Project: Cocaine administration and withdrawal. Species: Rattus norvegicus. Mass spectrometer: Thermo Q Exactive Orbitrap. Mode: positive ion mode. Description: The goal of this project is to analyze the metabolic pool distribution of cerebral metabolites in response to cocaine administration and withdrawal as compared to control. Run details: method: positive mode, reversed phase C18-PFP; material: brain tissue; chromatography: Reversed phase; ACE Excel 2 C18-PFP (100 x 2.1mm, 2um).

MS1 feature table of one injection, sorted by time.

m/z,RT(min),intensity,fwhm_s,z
210.0,2.63,3.7e4,7,-
173.1,2.63,3.6e4,6,-
601.1,2.63,3.5e4,2,-
767.4,2.63,3.4e4,2,-
580.3,2.64,1.1e5,2,-
526.4,2.64,5.4e4,2,-
899.9,2.64,4.7e4,2,-
852.5,2.64,4.7e4,2,1
209.2,2.64,4.5e4,8,-
691.2,2.64,4.4e4,2,-
426.7,2.64,3.9e4,2,-
721.2,2.64,3.8e4,2,-
775.4,2.64,3.4e4,3,-
725.1,2.64,1.2e5,2,-
375.1,2.64,1.1e5,2,1
911.2,2.64,5.5e4,4,-
581.0,2.64,4.5e4,3,-
595.6,2.64,4.3e4,2,1
582.0,2.64,3.8e4,4,-
557.6,2.64,3.3e4,2,-
527.1,2.64,3.2e4,2,-
719.7,2.64,3.0e4,2,-
95.5,2.65,1.0e5,3,-
835.2,2.65,8.4e4,5,-
929.8,2.65,7.8e4,3,-
224.1,2.65,4.6e4,3,-
627.2,2.65,4.4e4,7,-
670.9,2.65,4.3e4,3,-
529.7,2.65,4.2e4,2,-
690.7,2.65,3.1e4,4,-
530.6,2.65,2.9e4,3,-
784.7,2.66,1.0e5,1,-
930.1,2.66,6.4e4,3,-
700.3,2.66,3.8e4,2,-
404.2,2.66,3.4e4,2,-
757.3,2.66,3.4e4,3,-
834.6,2.67,1.2e5,3,-
267.9,2.67,9.5e4,2,1
251.1,2.67,9.3e4,2,1
674.2,2.67,4.8e4,2,-
651.0,2.67,3.5e4,2,-
815.5,2.67,3.2e4,2,-
751.3,2.68,8.3e4,2,1
916.8,2.68,3.4e4,2,-
644.1,2.68,3.1e4,3,1
946.2,2.68,3.0e4,2,-
729.5,2.68,2.9e4,6,-
451.9,2.68,8.9e4,2,1
232.0,2.68,5.1e4,3,-
154.2,2.69,1.2e5,2,-
751.7,2.69,6.4e4,2,-
349.9,2.69,5.2e4,2,-
313.1,2.69,5.0e4,2,1
156.2,2.69,4.8e4,2,-
597.9,2.69,4.8e4,3,-
722.2,2.69,4.7e4,2,-
460.8,2.69,4.6e4,3,1
261.9,2.69,4.3e4,3,-
331.0,2.69,4.3e4,3,-
369.9,2.69,4.1e4,2,-
198.4,2.69,4.1e4,2,-
820.7,2.69,3.7e4,2,-
784.3,2.69,3.1e4,2,-
367.9,2.70,9.5e4,2,-
259.8,2.70,8.9e4,2,-
851.6,2.70,5.9e4,2,1
233.2,2.70,4.7e4,3,-
368.9,2.70,4.7e4,3,-
333.7,2.70,4.4e4,2,-
769.8,2.70,4.2e4,2,-
661.7,2.70,4.2e4,6,-
700.6,2.70,4.2e4,2,-
471.0,2.70,3.4e4,3,-
896.2,2.70,3.1e4,2,-
724.5,2.70,3.0e4,6,1
438.8,2.70,2.7e4,3,-
794.9,2.70,2.7e4,2,-
775.0,2.70,4.7e4,2,-
770.9,2.70,4.1e4,3,-
343.9,2.70,4.0e4,3,-
818.9,2.70,3.2e4,1,-
898.4,2.70,2.7e4,5,1
931.6,2.71,9.3e4,2,1
705.0,2.71,5.7e4,6,-
288.2,2.71,5.4e4,3,-
95.3,2.72,6.2e4,4,-
940.2,2.72,3.7e4,4,-
704.0,2.72,3.4e4,5,-
753.2,2.72,2.8e4,4,-
719.3,2.72,4.8e4,2,-
184.1,2.72,4.1e4,4,-
466.3,2.72,3.6e4,4,-
692.8,2.73,1.2e5,2,-
865.7,2.73,8.5e4,4,-
555.1,2.73,8.4e4,1,1
834.5,2.73,7.1e4,2,-
716.4,2.73,6.2e4,3,1
696.9,2.73,5.4e4,3,-
672.1,2.73,5.2e4,2,-
720.2,2.73,4.7e4,2,1
527.1,2.73,4.4e4,2,-
152.2,2.73,4.3e4,7,-
883.0,2.73,4.3e4,3,-
709.4,2.73,4.3e4,3,-
908.1,2.73,4.1e4,2,-
695.8,2.73,3.8e4,2,-
747.9,2.73,3.8e4,4,-
467.0,2.73,3.7e4,2,-
565.5,2.73,3.4e4,8,-
892.8,2.73,3.2e4,2,-
677.6,2.73,3.1e4,7,-
690.1,2.73,3.0e4,6,-
558.2,2.73,3.0e4,4,-
707.1,2.73,3.0e4,7,-
735.6,2.73,2.9e4,2,-
730.7,2.73,2.7e4,4,-
877.1,2.73,2.7e4,6,-
658.2,2.74,9.2e4,2,-
662.4,2.74,6.3e4,2,-
457.2,2.74,4.9e4,3,-
573.3,2.74,4.6e4,3,-
915.7,2.74,4.4e4,3,-
561.8,2.74,3.4e4,2,-
458.4,2.74,2.9e4,2,-
695.0,2.74,2.9e4,6,-
937.0,2.74,2.8e4,3,-
837.0,2.74,7.4e4,6,-
677.1,2.74,7.3e4,3,1
562.1,2.74,7.0e4,3,-
840.9,2.74,4.3e4,4,-
764.5,2.74,3.5e4,3,-
577.5,2.74,3.4e4,3,-
567.7,2.74,3.0e4,3,-
952.8,2.74,2.9e4,3,-
680.8,2.74,2.7e4,5,1
660.5,2.75,1.0e5,4,-
618.6,2.75,6.3e4,2,-
815.0,2.75,4.7e4,2,1
672.6,2.75,4.7e4,4,1
594.5,2.75,3.9e4,4,-
339.2,2.75,3.7e4,2,-
756.8,2.75,3.6e4,4,-
741.0,2.75,3.4e4,3,-
692.4,2.75,3.2e4,3,-
148.2,2.75,3.0e4,21,-
660.1,2.76,7.3e4,4,-
660.8,2.76,5.0e4,7,-
618.0,2.76,4.1e4,4,-
676.6,2.76,2.8e4,3,-
550.4,2.76,9.3e4,2,-
642.9,2.76,7.6e4,3,1
537.1,2.76,5.7e4,3,-
240.2,2.76,3.9e4,3,-
684.1,2.76,3.9e4,3,-
824.3,2.76,3.7e4,4,1
622.4,2.76,3.3e4,3,-
323.2,2.76,2.9e4,2,-
161.0,2.77,5.8e4,3,-
538.1,2.77,4.6e4,4,-
105.1,2.77,4.5e4,72,-
632.9,2.77,3.6e4,2,-
719.8,2.77,3.1e4,2,-
603.0,2.77,2.8e4,5,-
553.7,2.77,2.8e4,3,-
499.4,2.77,2.6e4,4,-
178.1,2.78,8.4e4,3,-
776.6,2.78,4.3e4,3,-
248.1,2.78,3.8e4,2,-
684.6,2.78,3.7e4,3,-
80.3,2.78,3.6e4,23,-
768.0,2.78,3.4e4,2,-
620.0,2.78,3.2e4,1,-
884.1,2.78,3.0e4,3,-
750.9,2.78,2.7e4,6,-
986.0,2.78,1.1e5,2,-
493.5,2.78,8.2e4,4,1
536.1,2.78,7.8e4,5,-
531.5,2.78,4.6e4,4,-
619.4,2.78,4.4e4,2,-
620.9,2.78,3.8e4,4,-
694.5,2.78,3.1e4,3,-
841.8,2.78,3.1e4,5,-
742.0,2.78,2.9e4,2,-
566.0,2.78,2.9e4,4,-
563.4,2.79,8.1e4,3,1
647.8,2.79,6.6e4,4,-
803.7,2.79,6.4e4,2,-
869.7,2.79,5.0e4,4,1
648.8,2.79,4.9e4,4,-
612.8,2.79,4.9e4,3,-
165.1,2.79,4.7e4,10,-
600.7,2.79,3.1e4,4,-
791.5,2.79,3.1e4,4,-
989.6,2.79,3.0e4,2,-
805.6,2.79,3.0e4,4,-
714.3,2.79,2.9e4,4,-
610.9,2.79,2.9e4,5,-
665.4,2.80,9.7e4,2,1
652.6,2.80,8.3e4,4,1
830.8,2.80,7.0e4,2,-
522.1,2.80,6.6e4,3,-
982.9,2.80,5.5e4,3,-
371.1,2.80,5.3e4,7,-
340.3,2.80,5.0e4,3,-
393.6,2.80,4.9e4,2,1
837.5,2.80,4.4e4,4,-
811.3,2.80,4.3e4,4,-
872.6,2.80,4.0e4,2,-
868.9,2.80,3.5e4,6,-
741.3,2.80,3.4e4,7,-
971.7,2.80,3.3e4,2,-
845.2,2.80,3.2e4,2,-
668.1,2.80,2.7e4,5,-
574.6,2.81,1.0e5,3,-
727.5,2.81,9.5e4,2,-
486.4,2.81,9.4e4,3,-
664.8,2.81,6.7e4,3,1
545.8,2.81,5.5e4,2,-
873.7,2.81,5.5e4,2,-
212.2,2.81,5.4e4,4,-
554.4,2.81,4.5e4,3,1
430.2,2.81,4.4e4,2,1
216.0,2.81,4.2e4,2,-
728.1,2.81,3.9e4,8,-
315.2,2.81,3.6e4,2,-
206.2,2.81,3.3e4,8,-
978.9,2.81,3.2e4,4,-
550.4,2.81,1.0e5,3,1
768.3,2.81,6.1e4,2,-
605.3,2.81,6.0e4,3,-
693.3,2.81,5.7e4,3,-
523.2,2.81,5.4e4,2,-
524.0,2.81,5.1e4,4,-
987.5,2.81,4.9e4,1,-
697.3,2.81,4.6e4,3,-
896.8,2.81,4.2e4,2,-
733.4,2.81,4.0e4,5,-
606.2,2.81,3.9e4,2,-
835.0,2.81,3.9e4,2,-
533.3,2.81,3.8e4,2,-
569.1,2.81,3.5e4,7,-
207.0,2.81,3.4e4,6,-
836.5,2.81,3.2e4,7,-
762.6,2.81,3.2e4,4,-
780.0,2.81,3.2e4,3,-
673.1,2.82,8.6e4,3,-
556.4,2.82,6.3e4,2,-
673.7,2.82,4.3e4,3,-
454.3,2.82,3.8e4,4,-
206.6,2.82,3.7e4,4,-
408.1,2.82,3.7e4,2,-
495.1,2.82,3.3e4,4,-
440.5,2.82,3.3e4,2,-
897.2,2.82,2.9e4,4,-
487.1,2.82,2.7e4,3,-
339.2,2.82,6.3e4,2,-
980.6,2.82,4.6e4,3,-
950.3,2.82,4.1e4,2,1
333.2,2.82,3.9e4,2,-
532.6,2.83,9.7e4,4,-
509.2,2.83,7.1e4,5,-
867.9,2.83,5.3e4,3,-
271.1,2.83,5.1e4,3,1
751.8,2.83,3.3e4,5,-
735.6,2.83,3.1e4,4,-
769.1,2.83,3.1e4,7,-
426.4,2.83,2.9e4,3,-
852.7,2.84,1.2e5,3,-
399.2,2.84,7.7e4,3,-
476.0,2.84,6.2e4,3,-
806.1,2.84,5.4e4,3,1
709.6,2.84,4.4e4,3,-
829.2,2.84,3.7e4,6,-
573.8,2.84,3.2e4,4,-
778.7,2.84,2.8e4,3,-
590.8,2.84,2.8e4,5,-
860.8,2.85,1.2e5,3,-
651.3,2.85,1.1e5,4,-
635.7,2.85,5.5e4,4,-
751.5,2.85,5.2e4,2,-
622.0,2.85,4.9e4,4,-
829.8,2.85,4.1e4,6,-
484.8,2.85,2.8e4,3,-
772.4,2.85,2.8e4,3,-
890.4,2.85,7.1e4,3,1
900.9,2.85,6.7e4,3,-
595.0,2.85,5.0e4,4,-
570.2,2.85,5.0e4,2,-
623.5,2.85,4.1e4,4,-
997.2,2.85,3.8e4,4,-
658.4,2.85,3.5e4,7,-
692.4,2.85,3.3e4,2,-
521.3,2.85,3.1e4,4,-
847.5,2.85,3.0e4,2,-
622.7,2.85,2.9e4,6,-
789.0,2.86,9.3e4,3,-
760.3,2.86,7.6e4,4,1
717.6,2.86,7.2e4,4,-
728.8,2.86,7.1e4,3,-
918.8,2.86,3.3e4,2,-
860.1,2.86,3.3e4,5,-
734.6,2.86,3.2e4,2,-
797.4,2.86,2.9e4,9,-
644.9,2.86,2.7e4,3,-
474.2,2.87,8.5e4,3,1
445.2,2.87,8.1e4,3,1
808.3,2.87,7.6e4,3,-
314.2,2.87,6.4e4,2,-
822.2,2.87,6.0e4,2,-
717.1,2.87,5.6e4,6,-
456.7,2.87,5.5e4,2,-
889.9,2.87,5.1e4,7,-
560.3,2.87,3.9e4,2,-
683.3,2.87,3.5e4,4,-
437.5,2.87,3.0e4,4,-
678.2,2.87,2.9e4,4,-
898.4,2.87,2.7e4,5,-
500.6,2.87,1.0e5,3,-
508.0,2.87,6.4e4,4,-
831.6,2.87,6.4e4,4,-
605.8,2.87,4.3e4,4,-
777.9,2.87,4.3e4,3,-
519.7,2.87,3.5e4,4,-
824.5,2.87,3.4e4,3,-
701.2,2.87,3.0e4,2,-
602.2,2.87,2.9e4,2,-
705.9,2.87,2.8e4,3,-
666.9,2.88,1.2e5,4,-
667.8,2.88,8.9e4,4,-
676.1,2.88,6.6e4,3,-
822.5,2.88,5.9e4,4,1
665.4,2.88,5.2e4,2,-
833.7,2.88,3.9e4,4,-
627.9,2.88,3.4e4,3,-
580.2,2.88,3.0e4,6,-
867.5,2.88,3.0e4,4,-
541.3,2.88,2.8e4,2,-
999.6,2.88,2.7e4,3,-
468.5,2.89,1.2e5,2,1
811.6,2.89,9.2e4,2,-
529.0,2.89,7.1e4,2,-
695.2,2.89,5.7e4,6,-
971.1,2.89,4.5e4,2,-
821.4,2.89,4.0e4,5,-
687.6,2.89,3.8e4,5,-
659.8,2.89,3.7e4,2,-
772.9,2.89,3.5e4,4,-
641.1,2.89,3.5e4,5,-
875.0,2.89,3.3e4,4,-
534.8,2.89,3.1e4,4,-
941.5,2.89,3.0e4,2,-
983.6,2.89,2.8e4,6,-
851.7,2.89,5.9e4,4,-
874.5,2.89,4.4e4,4,-
277.3,2.89,3.8e4,3,-
814.0,2.89,3.7e4,4,-
936.2,2.89,3.7e4,5,1
974.7,2.89,3.1e4,4,-
568.0,2.89,3.0e4,8,-
490.6,2.90,1.2e5,2,-
375.2,2.90,1.1e5,3,1
617.1,2.90,5.0e4,4,-
979.5,2.90,3.6e4,2,-
795.7,2.90,3.1e4,6,-
716.1,2.90,2.7e4,3,-
441.9,2.91,1.2e5,2,1
486.6,2.91,8.8e4,2,-
755.6,2.91,8.3e4,5,1
820.6,2.91,6.6e4,3,-
965.2,2.91,4.7e4,2,1
945.7,2.91,4.5e4,2,-
909.5,2.91,4.3e4,3,-
842.6,2.91,4.1e4,2,-
879.8,2.91,4.1e4,4,-
926.3,2.91,4.0e4,4,-
953.6,2.91,3.6e4,2,1
864.7,2.91,3.5e4,4,-
731.2,2.91,3.4e4,7,-
687.1,2.91,3.4e4,8,-
839.2,2.91,3.4e4,3,-
413.9,2.91,3.3e4,2,-
540.8,2.91,3.3e4,8,-
861.5,2.91,3.1e4,6,-
836.9,2.91,2.9e4,4,-
951.9,2.91,2.9e4,2,-
906.2,2.91,2.9e4,3,-
929.2,2.91,2.8e4,2,-
411.9,2.91,2.7e4,2,-
921.6,2.91,2.7e4,2,-
198.2,2.91,1.2e5,3,-
724.6,2.91,1.1e5,4,-
855.9,2.91,8.0e4,4,1
438.8,2.91,7.7e4,2,-
832.2,2.91,6.1e4,4,-
855.2,2.91,5.7e4,6,-
820.1,2.91,5.6e4,2,-
859.0,2.91,5.6e4,4,-
900.5,2.91,5.1e4,3,-
862.1,2.91,4.3e4,5,-
919.1,2.91,4.0e4,2,-
